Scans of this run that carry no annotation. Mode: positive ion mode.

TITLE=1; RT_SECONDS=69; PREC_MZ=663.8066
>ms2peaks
(337.959 m/z, 2)
(384.272 m/z, 2)
(417.272 m/z, 3)
(441.491 m/z, 3)
(493.295 m/z, 3)
(495.129 m/z, 39)
(496.090 m/z, 17)
(526.648 m/z, 3)
(551.227 m/z, 100)
(551.887 m/z, 7)
(552.233 m/z, 36)
(552.712 m/z, 3)
(607.264 m/z, 89)
(607.429 m/z, 20)
(608.322 m/z, 44)
(617.985 m/z, 5)
(628.431 m/z, 3)
(662.022 m/z, 3)

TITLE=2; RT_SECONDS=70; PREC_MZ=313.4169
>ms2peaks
(107.079 m/z, 5)
(116.990 m/z, 8)
(123.105 m/z, 12)
(135.134 m/z, 14)
(137.021 m/z, 12)
(149.149 m/z, 26)
(151.108 m/z, 41)
(220.895 m/z, 3)
(221.123 m/z, 4)
(238.896 m/z, 4)
(239.086 m/z, 13)
(239.990 m/z, 48)
(257.185 m/z, 100)
(258.252 m/z, 12)
(295.990 m/z, 9)
(296.307 m/z, 11)
(297.272 m/z, 9)
(298.053 m/z, 11)

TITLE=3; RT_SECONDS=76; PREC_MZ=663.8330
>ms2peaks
(331.928 m/z, 4)
(333.941 m/z, 4)
(433.022 m/z, 2)
(452.039 m/z, 2)
(495.171 m/z, 25)
(496.131 m/z, 10)
(542.897 m/z, 4)
(551.231 m/z, 64)
(551.904 m/z, 3)
(552.205 m/z, 25)
(553.117 m/z, 2)
(568.334 m/z, 2)
(601.053 m/z, 3)
(607.338 m/z, 100)
(608.308 m/z, 22)
(644.960 m/z, 2)

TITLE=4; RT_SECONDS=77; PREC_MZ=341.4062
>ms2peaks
(103.084 m/z, 59)
(108.991 m/z, 26)
(116.997 m/z, 71)
(149.147 m/z, 27)
(167.026 m/z, 54)
(173.022 m/z, 53)
(187.053 m/z, 65)
(205.178 m/z, 44)
(208.240 m/z, 52)
(218.115 m/z, 39)
(229.115 m/z, 33)
(230.840 m/z, 50)
(235.991 m/z, 52)
(280.211 m/z, 49)
(286.115 m/z, 35)
(310.179 m/z, 100)
(320.209 m/z, 47)
(325.116 m/z, 60)

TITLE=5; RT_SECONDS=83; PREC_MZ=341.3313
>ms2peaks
(109.120 m/z, 81)
(113.053 m/z, 17)
(123.107 m/z, 100)
(125.146 m/z, 29)
(126.991 m/z, 57)
(137.178 m/z, 65)
(151.116 m/z, 22)
(152.959 m/z, 17)
(166.897 m/z, 16)
(177.022 m/z, 13)
(243.084 m/z, 27)
(247.179 m/z, 29)
(285.154 m/z, 50)
(296.178 m/z, 51)
(323.045 m/z, 30)
(324.146 m/z, 17)
(326.803 m/z, 14)
(328.774 m/z, 17)

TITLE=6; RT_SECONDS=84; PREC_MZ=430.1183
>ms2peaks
(163.022 m/z, 12)
(253.912 m/z, 11)
(291.889 m/z, 12)
(307.863 m/z, 21)
(310.019 m/z, 100)
(310.937 m/z, 32)
(313.128 m/z, 14)
(337.926 m/z, 46)
(365.865 m/z, 12)
(383.932 m/z, 18)
(385.039 m/z, 13)
(402.389 m/z, 19)
(402.772 m/z, 24)
(405.309 m/z, 31)
(405.921 m/z, 13)
(406.703 m/z, 11)
(412.138 m/z, 19)
(413.006 m/z, 16)

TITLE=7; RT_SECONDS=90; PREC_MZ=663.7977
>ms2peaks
(377.022 m/z, 4)
(399.254 m/z, 2)
(450.055 m/z, 2)
(495.087 m/z, 25)
(496.027 m/z, 10)
(496.345 m/z, 3)
(551.200 m/z, 100)
(552.185 m/z, 22)
(552.443 m/z, 7)
(607.280 m/z, 83)
(607.406 m/z, 9)
(608.302 m/z, 18)
(608.436 m/z, 2)
(615.741 m/z, 3)
(617.308 m/z, 3)
(627.960 m/z, 2)
(628.337 m/z, 2)
(644.051 m/z, 5)

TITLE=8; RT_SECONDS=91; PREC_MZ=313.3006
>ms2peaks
(103.114 m/z, 40)
(106.990 m/z, 38)
(111.138 m/z, 37)
(117.043 m/z, 71)
(123.003 m/z, 57)
(124.021 m/z, 59)
(137.172 m/z, 82)
(172.176 m/z, 21)
(187.095 m/z, 100)
(219.053 m/z, 29)
(230.991 m/z, 22)
(239.964 m/z, 66)
(240.117 m/z, 25)
(255.896 m/z, 24)
(257.170 m/z, 83)
(294.241 m/z, 58)
(296.217 m/z, 62)
(296.839 m/z, 99)

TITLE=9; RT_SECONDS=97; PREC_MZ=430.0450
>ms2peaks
(199.084 m/z, 11)
(293.990 m/z, 10)
(308.991 m/z, 24)
(309.998 m/z, 100)
(310.903 m/z, 16)
(311.070 m/z, 22)
(313.140 m/z, 28)
(330.991 m/z, 10)
(376.963 m/z, 13)
(383.893 m/z, 11)
(384.997 m/z, 16)
(397.990 m/z, 15)
(402.167 m/z, 18)
(404.071 m/z, 15)
(404.929 m/z, 12)
(410.214 m/z, 16)
(412.072 m/z, 19)
(426.178 m/z, 15)

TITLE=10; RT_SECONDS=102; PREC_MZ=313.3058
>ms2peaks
(105.111 m/z, 6)
(107.084 m/z, 18)
(109.118 m/z, 39)
(137.147 m/z, 20)
(151.064 m/z, 44)
(178.086 m/z, 10)
(183.897 m/z, 51)
(219.084 m/z, 54)
(221.018 m/z, 5)
(237.177 m/z, 7)
(239.022 m/z, 35)
(240.209 m/z, 18)
(257.113 m/z, 100)
(296.335 m/z, 32)

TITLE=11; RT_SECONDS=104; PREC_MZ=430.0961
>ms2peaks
(191.994 m/z, 16)
(239.803 m/z, 17)
(250.960 m/z, 13)
(310.005 m/z, 100)
(311.071 m/z, 50)
(311.927 m/z, 12)
(335.897 m/z, 13)
(337.975 m/z, 28)
(363.679 m/z, 18)
(384.002 m/z, 24)
(384.971 m/z, 17)
(402.330 m/z, 18)
(403.129 m/z, 35)
(403.338 m/z, 15)
(404.972 m/z, 17)
(405.191 m/z, 24)
(410.053 m/z, 12)
(412.908 m/z, 21)

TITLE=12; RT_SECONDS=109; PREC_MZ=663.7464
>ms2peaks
(205.803 m/z, 3)
(326.116 m/z, 3)
(382.834 m/z, 3)
(452.028 m/z, 3)
(481.273 m/z, 3)
(495.092 m/z, 20)
(496.158 m/z, 19)
(551.199 m/z, 74)
(551.720 m/z, 6)
(552.181 m/z, 42)
(590.241 m/z, 3)
(607.287 m/z, 100)
(608.243 m/z, 34)
(608.433 m/z, 8)
(617.335 m/z, 3)
(621.928 m/z, 3)
(642.180 m/z, 3)
(648.395 m/z, 3)

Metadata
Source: Fungi
Instrument: amaZon X
Preparation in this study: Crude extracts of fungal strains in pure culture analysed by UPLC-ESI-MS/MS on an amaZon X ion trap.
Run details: setting: root endosphere isolate; method: UPLC-ESI-MS/MS, amaZon X; material: crude extract of pure fungal culture
Data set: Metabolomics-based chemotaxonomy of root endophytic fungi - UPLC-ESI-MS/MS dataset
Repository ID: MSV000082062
